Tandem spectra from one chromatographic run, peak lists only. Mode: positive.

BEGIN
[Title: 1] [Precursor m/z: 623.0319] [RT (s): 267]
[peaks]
269.9239 ... 4;
274.9188 ... 4;
287.9331 ... 5;
289.9294 ... 8;
290.9131 ... 5;
291.9258 ... 4;
329.9477 ... 4;
331.9427 ... 12;
333.9392 ... 5;
351.9507 ... 10;
353.9467 ... 5;
373.9563 ... 6;
393.9626 ... 26;
395.9583 ... 5;
413.9702 ... 14;
415.9656 ... 13;
455.9826 ... 20;
457.9796 ... 5;
475.9901 ... 25;
477.9846 ... 38;
478.9831 ... 4;
540.0038 ... 100;
541.0051 ... 9;
558.0145 ... 33;
623.0317 ... 84
END

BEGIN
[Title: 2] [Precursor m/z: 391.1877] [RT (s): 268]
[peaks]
84.0475 ... 7;
105.0391 ... 5;
110.0406 ... 5;
116.0421 ... 5;
120.0519 ... 7;
148.9845 ... 7;
152.9794 ... 5;
154.9913 ... 8;
166.9979 ... 4;
171.0556 ... 6;
179.0333 ... 9;
197.1070 ... 7;
207.0872 ... 4;
211.0584 ... 29;
213.0551 ... 6;
227.0551 ... 19;
303.0974 ... 10;
318.1201 ... 17;
319.1145 ... 5;
335.1210 ... 21;
359.1580 ... 53;
360.1602 ... 14;
374.1828 ... 99;
375.1894 ... 25;
376.1854 ... 7;
389.2139 ... 20;
391.1890 ... 100
END

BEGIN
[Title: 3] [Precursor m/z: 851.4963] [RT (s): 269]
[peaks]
70.0277 ... 16;
86.0630 ... 25;
120.0537 ... 14;
169.1101 ... 49;
171.0527 ... 11;
183.1268 ... 29;
197.1066 ... 15;
211.1240 ... 32;
226.0995 ... 12;
227.0826 ... 10;
231.1529 ... 51;
244.1136 ... 10;
263.1241 ... 17;
338.1264 ... 39;
341.1707 ... 15;
360.1878 ... 19;
409.2005 ... 52;
437.1964 ... 100;
438.2002 ... 45;
441.2982 ... 27;
442.3034 ... 12;
550.2857 ... 23;
551.2784 ... 12;
607.3044 ... 17;
630.8452 ... 18;
644.0159 ... 10;
847.8922 ... 15;
848.4159 ... 15
END

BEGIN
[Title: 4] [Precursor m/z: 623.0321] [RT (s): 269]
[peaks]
125.9637 ... 4;
269.9229 ... 4;
287.9341 ... 5;
289.9308 ... 7;
290.9138 ... 4;
291.9256 ... 5;
311.9366 ... 4;
329.9476 ... 5;
331.9429 ... 13;
333.9409 ... 4;
349.9548 ... 3;
351.9503 ... 10;
353.9470 ... 5;
373.9557 ... 4;
393.9629 ... 23;
395.9589 ... 4;
413.9699 ... 16;
415.9661 ... 12;
455.9827 ... 20;
457.9794 ... 6;
475.9894 ... 22;
477.9857 ... 37;
478.9824 ... 4;
540.0038 ... 100;
541.0064 ... 8;
558.0149 ... 34;
623.0320 ... 78
END

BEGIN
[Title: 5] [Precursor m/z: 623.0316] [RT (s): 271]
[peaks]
125.9632 ... 4;
269.9225 ... 5;
274.9170 ... 4;
287.9344 ... 5;
289.9300 ... 8;
290.9142 ... 5;
291.9258 ... 5;
311.9355 ... 4;
329.9471 ... 5;
331.9428 ... 13;
349.9545 ... 4;
351.9501 ... 10;
352.9370 ... 4;
353.9467 ... 4;
373.9549 ... 5;
393.9633 ... 25;
395.9580 ... 5;
413.9695 ... 15;
415.9655 ... 15;
455.9828 ... 20;
457.9778 ... 6;
475.9890 ... 24;
477.9851 ... 40;
478.9818 ... 4;
540.0036 ... 100;
541.0062 ... 10;
558.0143 ... 32;
623.0316 ... 79
END

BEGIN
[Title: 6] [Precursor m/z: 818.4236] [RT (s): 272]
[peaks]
70.0286 ... 8;
86.0260 ... 4;
86.0639 ... 4;
110.0387 ... 3;
115.0582 ... 3;
119.0569 ... 3;
120.0523 ... 5;
127.0562 ... 3;
129.0726 ... 6;
136.0454 ... 3;
143.0565 ... 5;
143.0920 ... 3;
150.9835 ... 4;
155.0568 ... 8;
156.0526 ... 4;
171.0524 ... 8;
189.0665 ... 5;
199.0827 ... 5;
244.1176 ... 4;
286.1247 ... 3;
371.1580 ... 3;
403.2362 ... 4;
437.1888 ... 16;
438.1905 ... 6;
459.1813 ... 3;
461.2080 ... 4;
816.4285 ... 8;
818.4253 ... 100
END

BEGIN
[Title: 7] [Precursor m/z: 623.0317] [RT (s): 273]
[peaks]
269.9224 ... 4;
289.9299 ... 6;
290.9142 ... 5;
331.9428 ... 12;
333.9388 ... 4;
351.9502 ... 7;
353.9451 ... 5;
373.9551 ... 4;
393.9633 ... 21;
395.9594 ... 5;
413.9701 ... 14;
415.9662 ... 15;
455.9827 ... 19;
457.9782 ... 6;
475.9891 ... 22;
477.9846 ... 37;
478.9828 ... 4;
540.0034 ... 100;
541.0070 ... 10;
558.0140 ... 32;
623.0314 ... 90
END

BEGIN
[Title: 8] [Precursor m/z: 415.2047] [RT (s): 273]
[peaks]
91.0223 ... 4;
103.0253 ... 2;
105.0386 ... 2;
107.0553 ... 11;
108.0591 ... 1;
110.0419 ... 1;
117.0407 ... 2;
119.0570 ... 100;
120.0608 ... 14;
133.0386 ... 2;
135.0536 ... 15;
136.0554 ... 2;
148.9880 ... 1
END

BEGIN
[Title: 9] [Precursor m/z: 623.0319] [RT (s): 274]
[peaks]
125.9640 ... 5;
269.9219 ... 5;
287.9343 ... 5;
289.9296 ... 7;
290.9146 ... 5;
291.9254 ... 4;
309.9396 ... 4;
311.9359 ... 4;
329.9475 ... 4;
331.9431 ... 14;
333.9381 ... 5;
349.9553 ... 4;
351.9510 ... 9;
353.9462 ... 5;
373.9568 ... 5;
393.9628 ... 26;
395.9586 ... 5;
413.9695 ... 17;
415.9659 ... 16;
455.9829 ... 21;
457.9783 ... 7;
475.9887 ... 24;
477.9849 ... 38;
478.9839 ... 4;
540.0038 ... 100;
541.0058 ... 8;
558.0151 ... 34;
623.0318 ... 78
END

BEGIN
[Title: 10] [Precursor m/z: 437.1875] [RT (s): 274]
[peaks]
70.0289 ... 1;
84.0466 ... 1;
110.0416 ... 2;
120.0526 ... 1;
129.0753 ... 1;
130.9743 ... 1;
136.0513 ... 1;
148.9866 ... 1;
155.0673 ... 1;
166.9973 ... 1;
183.1284 ... 1;
211.1257 ... 1;
229.1386 ... 1;
246.9654 ... 1;
303.1066 ... 3;
304.1153 ... 1;
358.1882 ... 1;
375.1912 ... 3;
376.1896 ... 1;
377.1967 ... 1;
397.1734 ... 27;
398.1747 ... 5;
399.1759 ... 1;
415.1814 ... 6;
416.1875 ... 1;
417.1825 ... 1;
435.2705 ... 3;
437.1870 ... 100
END

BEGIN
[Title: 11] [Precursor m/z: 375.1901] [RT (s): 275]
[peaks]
126.9935 ... 2;
138.9951 ... 2;
149.0714 ... 1;
150.9962 ... 1;
153.0123 ... 1;
154.9915 ... 5;
179.0309 ... 8;
194.0550 ... 2;
195.0631 ... 4;
211.0594 ... 20;
212.0639 ... 3;
213.0585 ... 1;
287.0971 ... 3;
302.1207 ... 7;
303.1233 ... 2;
315.1295 ... 2;
319.1243 ... 11;
320.1279 ... 3;
343.1625 ... 62;
344.1656 ... 17;
345.1622 ... 4;
358.1865 ... 95;
359.1901 ... 29;
360.1868 ... 6;
375.1899 ... 100
END

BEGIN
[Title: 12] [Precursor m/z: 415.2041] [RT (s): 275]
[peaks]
84.0087 ... 1;
84.0484 ... 1;
91.0209 ... 4;
103.0216 ... 2;
105.0384 ... 2;
107.0550 ... 15;
108.0576 ... 1;
110.0412 ... 2;
115.0245 ... 1;
117.0390 ... 2;
119.0569 ... 100;
120.0605 ... 16;
133.0377 ... 4;
135.0535 ... 15;
136.0558 ... 2;
303.1391 ... 1;
343.1667 ... 1;
358.1743 ... 1;
371.2040 ... 2;
375.1905 ... 3
END

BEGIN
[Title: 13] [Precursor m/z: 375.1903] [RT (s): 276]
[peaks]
126.9938 ... 2;
138.9949 ... 2;
149.0715 ... 1;
150.9965 ... 1;
153.0122 ... 1;
154.9915 ... 5;
162.0796 ... 2;
179.0308 ... 11;
180.0344 ... 1;
194.0553 ... 2;
195.0631 ... 5;
197.0422 ... 1;
211.0597 ... 19;
212.0638 ... 3;
287.0962 ... 4;
302.1209 ... 8;
303.1241 ... 2;
315.1299 ... 3;
319.1248 ... 11;
320.1288 ... 3;
343.1626 ... 74;
344.1658 ... 19;
345.1634 ... 4;
358.1868 ... 100;
359.1900 ... 29;
360.1868 ... 6;
375.1901 ... 90
END

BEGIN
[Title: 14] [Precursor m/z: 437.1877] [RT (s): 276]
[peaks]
70.0295 ... 7;
84.0097 ... 4;
84.0471 ... 5;
86.0629 ... 7;
110.0421 ... 9;
120.0529 ... 7;
129.0744 ... 11;
130.9742 ... 6;
136.0486 ... 6;
155.0632 ... 4;
166.0671 ... 4;
183.1288 ... 6;
189.1411 ... 4;
203.1615 ... 6;
211.1246 ... 4;
217.1127 ... 4;
226.1394 ... 5;
229.1352 ... 6;
267.0991 ... 3;
358.1820 ... 4;
375.1917 ... 11;
397.1722 ... 100;
398.1727 ... 21;
399.1739 ... 7;
415.1807 ... 23;
416.1837 ... 5;
435.2627 ... 10;
437.1870 ... 70
END

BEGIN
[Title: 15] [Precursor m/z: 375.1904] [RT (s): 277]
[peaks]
126.9936 ... 2;
138.9952 ... 2;
149.0704 ... 2;
150.9970 ... 1;
153.0133 ... 1;
154.9915 ... 5;
162.0797 ... 1;
179.0303 ... 10;
180.0343 ... 1;
194.0560 ... 2;
195.0629 ... 5;
197.0425 ... 1;
211.0596 ... 19;
212.0627 ... 3;
287.0962 ... 4;
302.1209 ... 8;
303.1236 ... 2;
315.1309 ... 3;
319.1241 ... 11;
320.1285 ... 3;
343.1626 ... 70;
344.1663 ... 20;
345.1649 ... 4;
358.1866 ... 100;
359.1902 ... 29;
360.1866 ... 6;
361.1873 ... 1;
375.1898 ... 97
END

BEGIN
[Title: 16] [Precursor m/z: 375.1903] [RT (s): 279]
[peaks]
126.9946 ... 2;
130.9749 ... 3;
138.9955 ... 2;
148.9870 ... 2;
149.0709 ... 2;
150.9945 ... 1;
153.0117 ... 2;
154.9916 ... 5;
179.0305 ... 9;
180.0352 ... 2;
194.0551 ... 2;
195.0628 ... 6;
197.0477 ... 1;
211.0594 ... 20;
212.0622 ... 3;
223.0300 ... 2;
287.0967 ... 6;
302.1216 ... 6;
315.1302 ... 3;
319.1250 ... 14;
320.1290 ... 2;
343.1622 ... 73;
344.1665 ... 21;
345.1612 ... 4;
358.1866 ... 100;
359.1897 ... 26;
360.1844 ... 4;
375.1900 ... 85
END

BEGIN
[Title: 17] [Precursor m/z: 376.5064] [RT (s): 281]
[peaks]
70.0294 ... 17;
84.0473 ... 7;
110.0400 ... 7;
120.0529 ... 19;
129.0741 ... 10;
130.9737 ... 24;
136.0479 ... 7;
147.0903 ... 13;
148.9884 ... 47;
150.9832 ... 7;
154.9880 ... 8;
167.0007 ... 14;
181.1126 ... 7;
201.1012 ... 8;
211.0577 ... 18;
212.0614 ... 7;
223.0292 ... 43;
226.1331 ... 11;
302.1223 ... 14;
318.2296 ... 12;
319.1280 ... 12;
343.1610 ... 39;
349.1493 ... 6;
358.1853 ... 100;
359.1883 ... 14;
360.1844 ... 11
END

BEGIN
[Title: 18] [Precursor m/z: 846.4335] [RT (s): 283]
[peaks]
102.0241 ... 12;
120.0520 ... 82;
129.0749 ... 57;
226.0652 ... 10;
228.1169 ... 10;
242.1705 ... 14;
244.0739 ... 12;
262.1019 ... 12;
267.1232 ... 36;
289.0725 ... 63;
295.1291 ... 16;
375.1929 ... 29;
385.1113 ... 20;
389.2483 ... 12;
396.1824 ... 11;
403.1200 ... 100;
404.1240 ... 21;
437.1972 ... 13;
471.1867 ... 14;
488.2108 ... 22;
516.2084 ... 74;
517.2084 ... 23;
542.2932 ... 50;
543.2988 ... 20;
635.3565 ... 11;
655.3853 ... 13;
663.2815 ... 18;
802.4474 ... 11
END

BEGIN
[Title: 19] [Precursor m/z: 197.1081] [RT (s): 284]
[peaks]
70.0291 ... 52;
72.0452 ... 9;
77.0034 ... 21;
82.9459 ... 5;
91.0206 ... 47;
95.0184 ... 14;
98.0283 ... 60;
98.9420 ... 6;
105.0032 ... 93;
111.9973 ... 5;
116.9577 ... 6;
119.0213 ... 60;
124.0845 ... 37;
130.9718 ... 6;
135.0585 ... 5;
137.0446 ... 6;
141.1150 ... 17;
148.9882 ... 6;
153.0401 ... 32;
154.0491 ... 100;
169.1105 ... 33;
180.0789 ... 5;
195.0910 ... 9;
197.1094 ... 24
END

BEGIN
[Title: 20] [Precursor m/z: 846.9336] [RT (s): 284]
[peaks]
102.0232 ... 17;
120.0516 ... 100;
129.0747 ... 55;
160.0178 ... 18;
169.1112 ... 17;
231.1523 ... 16;
242.1699 ... 14;
244.0757 ... 13;
267.1236 ... 21;
289.0724 ... 80;
375.1947 ... 29;
385.1071 ... 20;
403.1205 ... 98;
404.1263 ... 18;
409.2031 ... 18;
437.1956 ... 18;
441.2961 ... 13;
471.1835 ... 17;
488.2144 ... 28;
516.2105 ... 60;
517.2097 ... 20;
522.2684 ... 14;
536.3190 ... 14;
542.2951 ... 59;
543.2997 ... 17;
550.2782 ... 15;
663.2817 ... 19;
777.3268 ... 14
END

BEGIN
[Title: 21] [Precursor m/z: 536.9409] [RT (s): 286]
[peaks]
70.0292 ... 9;
84.0494 ... 4;
86.0625 ... 3;
116.0423 ... 4;
120.0505 ... 4;
129.0747 ... 12;
130.9722 ... 3;
136.0512 ... 5;
143.0913 ... 3;
150.9845 ... 3;
166.0688 ... 3;
169.1103 ... 9;
217.1176 ... 5;
226.1372 ... 3;
227.0862 ... 4;
240.1170 ... 5;
263.1219 ... 14;
326.1574 ... 4;
389.1756 ... 3;
423.1649 ... 4;
443.1728 ... 16;
461.1823 ... 100;
462.1853 ... 18;
463.1817 ... 5;
464.1985 ... 3;
479.1924 ... 26;
480.1905 ... 4;
534.3494 ... 3
END

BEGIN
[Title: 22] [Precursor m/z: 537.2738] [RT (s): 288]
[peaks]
70.0295 ... 10;
84.0474 ... 9;
86.0642 ... 4;
110.0407 ... 5;
115.0583 ... 9;
116.0403 ... 6;
120.0526 ... 5;
129.0761 ... 9;
136.0493 ... 5;
148.9867 ... 7;
169.1112 ... 9;
211.1231 ... 6;
226.1387 ... 11;
233.1122 ... 5;
240.1135 ... 4;
245.1116 ... 7;
263.1242 ... 17;
405.1529 ... 8;
423.1652 ... 6;
443.1723 ... 26;
444.1777 ... 7;
461.1830 ... 100;
462.1881 ... 25;
463.1817 ... 7;
479.1926 ... 32;
534.3797 ... 7;
535.2792 ... 7;
535.3270 ... 5
END

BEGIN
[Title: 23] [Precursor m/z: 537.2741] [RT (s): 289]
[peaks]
84.0464 ... 10;
86.0281 ... 9;
116.0412 ... 7;
129.0760 ... 25;
136.0471 ... 11;
169.1096 ... 18;
171.0453 ... 7;
183.1270 ... 12;
215.1073 ... 7;
217.1171 ... 10;
226.1384 ... 19;
227.0832 ... 9;
233.0805 ... 7;
240.1165 ... 7;
244.1158 ... 7;
263.1226 ... 66;
326.1614 ... 13;
405.1684 ... 8;
423.1504 ... 7;
443.1779 ... 16;
444.1858 ... 9;
461.1824 ... 100;
462.1852 ... 27;
479.1937 ... 41;
480.1965 ... 8;
511.2588 ... 7;
534.3480 ... 15;
535.3291 ... 11
END

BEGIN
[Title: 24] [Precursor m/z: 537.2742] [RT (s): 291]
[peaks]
70.0294 ... 6;
84.0463 ... 4;
110.0418 ... 4;
120.0510 ... 9;
129.0740 ... 11;
130.9738 ... 6;
136.0501 ... 7;
169.1107 ... 5;
181.0727 ... 4;
195.0920 ... 4;
197.1086 ... 5;
209.0737 ... 6;
217.1136 ... 5;
226.1364 ... 13;
263.1256 ... 21;
389.1847 ... 6;
405.1556 ... 8;
423.1703 ... 5;
443.1760 ... 20;
444.1741 ... 4;
461.1829 ... 100;
462.1831 ... 23;
463.1812 ... 4;
479.1935 ... 32;
480.1979 ... 10;
534.3383 ... 4;
534.3888 ... 5;
535.3762 ... 4
END

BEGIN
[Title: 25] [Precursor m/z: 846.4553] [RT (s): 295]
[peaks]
70.0282 ... 3;
86.0624 ... 2;
127.0614 ... 2;
130.9751 ... 2;
148.9871 ... 2;
150.9827 ... 3;
155.0564 ... 2;
163.0620 ... 2;
169.1101 ... 9;
171.0527 ... 2;
189.0675 ... 3;
197.1073 ... 2;
211.1220 ... 2;
226.0977 ... 2;
231.1517 ... 3;
336.1877 ... 2;
338.1275 ... 5;
341.1718 ... 4;
403.1157 ... 2;
409.2003 ... 5;
437.1949 ... 3;
487.2146 ... 3;
505.2283 ... 2;
551.5024 ... 2;
654.3727 ... 2;
704.3477 ... 2;
844.4598 ... 5;
846.4554 ... 100
END

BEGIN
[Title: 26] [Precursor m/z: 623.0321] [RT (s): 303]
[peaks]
125.9639 ... 4;
269.9223 ... 5;
287.9340 ... 6;
289.9308 ... 8;
290.9145 ... 5;
291.9261 ... 4;
311.9360 ... 4;
329.9467 ... 5;
331.9434 ... 13;
333.9378 ... 4;
351.9508 ... 11;
353.9462 ... 5;
373.9567 ... 4;
391.9660 ... 4;
393.9626 ... 24;
395.9594 ... 5;
413.9703 ... 16;
415.9661 ... 14;
455.9823 ... 21;
457.9781 ... 7;
475.9891 ... 24;
477.9853 ... 40;
540.0041 ... 100;
541.0051 ... 10;
558.0141 ... 32;
623.0317 ... 84
END

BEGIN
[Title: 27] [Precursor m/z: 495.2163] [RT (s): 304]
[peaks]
70.0297 ... 2;
105.0031 ... 62;
106.0064 ... 7;
120.0526 ... 3;
127.0583 ... 3;
129.0739 ... 6;
136.0493 ... 4;
150.9839 ... 2;
154.9917 ... 4;
167.0022 ... 4;
195.0655 ... 4;
211.0592 ... 20;
212.0643 ... 3;
318.1155 ... 5;
327.1769 ... 2;
327.2802 ... 4;
373.1767 ... 4;
374.1789 ... 4;
401.1566 ... 3;
419.1806 ... 3;
439.1526 ... 14;
440.1501 ... 5;
478.2103 ... 6;
479.2110 ... 2;
493.2797 ... 4;
495.2167 ... 100
END

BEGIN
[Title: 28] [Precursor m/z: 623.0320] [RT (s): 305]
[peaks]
125.9641 ... 4;
269.9224 ... 4;
274.9185 ... 4;
287.9347 ... 5;
289.9301 ... 7;
290.9147 ... 4;
291.9250 ... 5;
329.9471 ... 4;
331.9432 ... 12;
333.9388 ... 4;
351.9493 ... 9;
353.9454 ... 4;
373.9561 ... 4;
393.9634 ... 27;
395.9586 ... 4;
413.9700 ... 15;
415.9655 ... 15;
455.9821 ... 22;
457.9779 ... 7;
475.9893 ... 24;
477.9850 ... 38;
540.0040 ... 100;
541.0078 ... 8;
558.0148 ... 32;
623.0315 ... 78
END

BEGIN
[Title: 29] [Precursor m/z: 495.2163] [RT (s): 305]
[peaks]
70.0294 ... 3;
84.0482 ... 2;
105.0030 ... 67;
106.0049 ... 8;
110.0412 ... 2;
120.0523 ... 2;
126.9925 ... 2;
129.0754 ... 3;
130.9745 ... 2;
154.9908 ... 2;
155.0559 ... 2;
171.0432 ... 1;
195.0627 ... 4;
211.0603 ... 15;
212.0624 ... 3;
318.1145 ... 2;
331.1589 ... 1;
359.1602 ... 2;
373.1716 ... 4;
374.1789 ... 2;
419.1818 ... 2;
439.1523 ... 11;
440.1596 ... 5;
441.1520 ... 4;
478.2110 ... 5;
479.2018 ... 1;
493.2814 ... 2;
495.2164 ... 100
END

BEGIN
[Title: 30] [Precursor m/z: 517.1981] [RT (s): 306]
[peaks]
120.0512 ... 6;
130.9735 ... 6;
141.0742 ... 5;
148.9846 ... 5;
169.1072 ... 6;
171.0537 ... 14;
353.1777 ... 6;
515.3684 ... 19;
517.1987 ... 100
END

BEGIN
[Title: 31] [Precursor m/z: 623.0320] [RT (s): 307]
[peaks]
125.9641 ... 4;
269.9227 ... 6;
287.9338 ... 6;
289.9301 ... 8;
290.9138 ... 6;
291.9269 ... 4;
311.9368 ... 4;
329.9474 ... 5;
331.9434 ... 13;
333.9370 ... 4;
349.9544 ... 4;
351.9507 ... 9;
352.9352 ... 4;
353.9474 ... 5;
373.9561 ... 5;
393.9632 ... 24;
395.9584 ... 4;
413.9695 ... 17;
415.9652 ... 14;
455.9824 ... 20;
457.9787 ... 6;
475.9890 ... 23;
477.9846 ... 39;
540.0033 ... 100;
541.0054 ... 9;
558.0146 ... 35;
559.0162 ... 4;
623.0314 ... 85
END

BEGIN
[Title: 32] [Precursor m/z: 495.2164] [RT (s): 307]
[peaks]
70.0286 ... 7;
86.0627 ... 4;
105.0027 ... 65;
106.0068 ... 6;
120.0531 ... 3;
129.0751 ... 6;
130.9728 ... 5;
136.0505 ... 4;
154.9925 ... 5;
167.0011 ... 3;
171.0525 ... 5;
194.9835 ... 7;
195.0659 ... 7;
211.0624 ... 14;
212.0599 ... 4;
217.1074 ... 3;
327.2885 ... 5;
373.1745 ... 6;
383.1728 ... 4;
405.2119 ... 4;
439.1487 ... 14;
440.1544 ... 9;
478.2119 ... 5;
479.2181 ... 4;
493.2894 ... 7;
495.2167 ... 100
END

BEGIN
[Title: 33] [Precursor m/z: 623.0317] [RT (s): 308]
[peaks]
125.9634 ... 5;
269.9239 ... 5;
287.9344 ... 5;
289.9305 ... 8;
290.9142 ... 4;
291.9255 ... 5;
309.9404 ... 4;
311.9361 ... 4;
329.9480 ... 5;
331.9429 ... 13;
333.9397 ... 5;
351.9497 ... 10;
352.9336 ... 4;
353.9474 ... 5;
373.9555 ... 5;
393.9625 ... 23;
395.9584 ... 4;
413.9705 ... 16;
415.9660 ... 14;
455.9819 ... 22;
457.9767 ... 7;
475.9885 ... 22;
477.9848 ... 40;
478.9821 ... 4;
540.0034 ... 100;
541.0071 ... 9;
558.0146 ... 32;
623.0316 ... 75
END

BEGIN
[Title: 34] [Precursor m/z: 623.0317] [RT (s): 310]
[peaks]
125.9641 ... 5;
269.9220 ... 5;
274.9186 ... 4;
287.9341 ... 5;
289.9310 ... 9;
290.9147 ... 5;
291.9244 ... 4;
311.9345 ... 4;
329.9478 ... 5;
331.9432 ... 14;
333.9386 ... 4;
351.9506 ... 9;
352.9343 ... 4;
353.9451 ... 5;
373.9558 ... 5;
393.9623 ... 25;
395.9584 ... 5;
413.9705 ... 16;
415.9658 ... 16;
455.9825 ... 22;
457.9780 ... 7;
475.9893 ... 27;
477.9850 ... 40;
478.9846 ... 5;
540.0038 ... 100;
541.0060 ... 9;
558.0148 ... 34;
623.0316 ... 81
END

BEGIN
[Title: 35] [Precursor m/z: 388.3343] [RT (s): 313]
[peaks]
70.0292 ... 3;
84.0456 ... 2;
88.0427 ... 7;
97.0341 ... 1;
114.0629 ... 8;
115.0654 ... 1;
130.9740 ... 3;
132.0745 ... 64;
133.0391 ... 1;
133.0778 ... 4;
150.0881 ... 6;
167.0011 ... 1;
283.2491 ... 100;
284.2524 ... 17;
285.2530 ... 2;
388.3318 ... 14
END

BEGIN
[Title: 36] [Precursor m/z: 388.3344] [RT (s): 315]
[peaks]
70.0296 ... 8;
88.0419 ... 7;
110.0407 ... 3;
114.0628 ... 10;
121.0750 ... 3;
129.0724 ... 3;
130.9745 ... 4;
132.0743 ... 64;
133.0765 ... 9;
148.9870 ... 5;
150.0881 ... 6;
177.0683 ... 3;
283.2505 ... 100;
284.2509 ... 18;
388.3337 ... 15
END

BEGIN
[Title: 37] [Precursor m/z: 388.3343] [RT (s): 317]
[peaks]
85.0694 ... 3;
88.0418 ... 7;
114.0631 ... 12;
129.0758 ... 4;
130.9747 ... 5;
132.0750 ... 84;
133.0782 ... 3;
148.9865 ... 3;
150.0880 ... 6;
167.0340 ... 4;
176.9815 ... 3;
207.0142 ... 4;
223.0460 ... 7;
225.0243 ... 24;
226.0288 ... 4;
283.2492 ... 100;
284.2523 ... 24;
285.2530 ... 2;
299.0461 ... 8;
388.3357 ... 13
END

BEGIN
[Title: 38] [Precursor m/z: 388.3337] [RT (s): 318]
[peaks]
70.0286 ... 4;
84.0479 ... 4;
88.0413 ... 5;
132.0756 ... 64;
133.0774 ... 5;
149.0168 ... 6;
150.9986 ... 5;
167.0330 ... 13;
207.0119 ... 25;
208.0150 ... 7;
223.0452 ... 47;
224.0453 ... 11;
225.0253 ... 100;
226.0240 ... 28;
227.0038 ... 7;
227.0204 ... 11;
266.9902 ... 7;
281.0349 ... 14;
283.0185 ... 8;
283.2496 ... 69;
284.2531 ... 13;
284.9948 ... 5;
299.0504 ... 35;
301.0507 ... 5;
388.3340 ... 7
END

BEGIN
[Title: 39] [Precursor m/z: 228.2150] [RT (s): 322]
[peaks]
88.0422 ... 12;
102.0603 ... 12;
109.0714 ... 4;
122.9975 ... 4;
125.0420 ... 6;
130.9740 ... 4;
144.1105 ... 4;
148.9903 ... 5;
228.2135 ... 100
END

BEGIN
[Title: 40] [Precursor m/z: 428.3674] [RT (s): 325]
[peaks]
81.0374 ... 2;
95.0535 ... 2;
97.0704 ... 3;
109.0706 ... 4;
111.0466 ... 2;
120.0537 ... 2;
123.0927 ... 2;
130.9754 ... 2;
148.9885 ... 3;
309.2671 ... 100;
310.2693 ... 25;
311.2729 ... 3;
324.3124 ... 2;
327.2773 ... 2;
341.2910 ... 2;
428.3647 ... 13
END

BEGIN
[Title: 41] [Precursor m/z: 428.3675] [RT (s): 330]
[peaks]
84.0102 ... 2;
84.0477 ... 3;
95.0529 ... 4;
98.9528 ... 2;
99.0122 ... 3;
109.0709 ... 3;
121.0747 ... 2;
135.0901 ... 4;
149.1085 ... 2;
223.0313 ... 2;
299.2451 ... 3;
309.2657 ... 100;
310.2694 ... 19;
311.2768 ... 6;
312.2844 ... 2;
327.2794 ... 4;
428.3673 ... 8
END

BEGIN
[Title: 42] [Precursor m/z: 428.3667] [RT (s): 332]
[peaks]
81.0363 ... 2;
84.0482 ... 7;
95.0545 ... 5;
109.0706 ... 3;
120.0553 ... 3;
123.0883 ... 3;
129.0767 ... 4;
133.0134 ... 2;
135.0918 ... 3;
147.0841 ... 3;
309.2664 ... 100;
310.2705 ... 26;
311.2736 ... 4;
327.2792 ... 3;
428.3727 ... 3
END

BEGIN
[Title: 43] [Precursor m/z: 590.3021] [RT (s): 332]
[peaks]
164.1048 ... 5;
269.1480 ... 2;
311.2827 ... 100;
312.2853 ... 22;
313.2888 ... 3;
547.2864 ... 11
END

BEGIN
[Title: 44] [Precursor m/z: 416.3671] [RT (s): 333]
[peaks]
69.0332 ... 2;
71.0502 ... 2;
81.0375 ... 2;
87.0113 ... 1;
95.0539 ... 2;
97.0691 ... 1;
119.0577 ... 1;
283.2492 ... 60;
284.2531 ... 17;
297.2657 ... 100;
298.2688 ... 23;
299.2756 ... 4;
416.3665 ... 4
END

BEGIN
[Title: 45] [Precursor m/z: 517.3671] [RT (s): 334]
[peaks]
70.0289 ... 7;
86.0291 ... 5;
86.0646 ... 5;
173.0697 ... 6;
306.0825 ... 5;
342.3015 ... 8;
438.3530 ... 5;
515.3638 ... 12;
517.3674 ... 100
END

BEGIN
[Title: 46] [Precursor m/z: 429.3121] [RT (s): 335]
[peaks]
84.0477 ... 7;
232.9068 ... 5;
299.2455 ... 11;
309.2655 ... 34;
310.2686 ... 11;
311.2716 ... 6;
429.3117 ... 100
END

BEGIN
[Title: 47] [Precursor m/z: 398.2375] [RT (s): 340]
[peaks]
283.2502 ... 15;
297.2651 ... 5;
362.2593 ... 5;
398.2395 ... 100
END

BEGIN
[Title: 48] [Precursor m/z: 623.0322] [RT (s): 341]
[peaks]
269.9225 ... 4;
289.9297 ... 7;
290.9132 ... 5;
291.9247 ... 4;
329.9476 ... 4;
331.9432 ... 13;
333.9385 ... 5;
351.9511 ... 9;
352.9363 ... 4;
353.9461 ... 4;
373.9557 ... 5;
393.9636 ... 21;
395.9597 ... 4;
413.9692 ... 12;
415.9650 ... 14;
455.9826 ... 20;
457.9771 ... 6;
475.9889 ... 23;
477.9846 ... 39;
540.0038 ... 100;
541.0052 ... 10;
558.0150 ... 30;
623.0316 ... 79
END

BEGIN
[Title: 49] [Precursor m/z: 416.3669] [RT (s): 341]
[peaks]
70.0287 ... 2;
81.0343 ... 1;
83.0518 ... 1;
88.0421 ... 2;
95.0530 ... 1;
97.0690 ... 2;
109.0716 ... 1;
114.0628 ... 10;
115.0640 ... 1;
132.0750 ... 76;
133.0782 ... 5;
150.0869 ... 6;
251.0311 ... 5;
283.2496 ... 2;
297.2654 ... 1;
307.0984 ... 1;
311.2826 ... 100;
312.2863 ... 30;
313.2893 ... 3;
416.3661 ... 13
END

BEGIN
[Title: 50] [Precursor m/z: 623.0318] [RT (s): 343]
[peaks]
269.9217 ... 5;
287.9342 ... 5;
289.9295 ... 8;
290.9142 ... 4;
291.9278 ... 5;
329.9474 ... 4;
331.9433 ... 12;
333.9401 ... 4;
351.9500 ... 9;
353.9464 ... 5;
373.9552 ... 4;
391.9686 ... 4;
393.9634 ... 21;
395.9594 ... 5;
413.9705 ... 14;
415.9660 ... 14;
455.9821 ... 20;
457.9789 ... 7;
475.9898 ... 22;
477.9849 ... 39;
478.9812 ... 4;
540.0035 ... 100;
541.0060 ... 9;
558.0150 ... 33;
623.0313 ... 80
END

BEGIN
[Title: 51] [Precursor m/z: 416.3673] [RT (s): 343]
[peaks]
70.0290 ... 2;
84.0454 ... 1;
88.0428 ... 5;
114.0620 ... 9;
115.0662 ... 2;
119.0561 ... 2;
132.0750 ... 71;
133.0772 ... 5;
150.0865 ... 10;
251.0305 ... 3;
283.2498 ... 3;
297.2649 ... 2;
307.1059 ... 1;
311.2830 ... 100;
312.2852 ... 31;
313.2856 ... 3;
363.1685 ... 2;
416.3677 ... 16
END

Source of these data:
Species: Staphylococcus sp.
MS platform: impact HD
Material: culture extract of skin isolate
Setting: human skin isolate
Medium: TSB
Extract: SPE HLB, 100% MeOH elution
Study: Human Skin Microbiome Isolates
Tags: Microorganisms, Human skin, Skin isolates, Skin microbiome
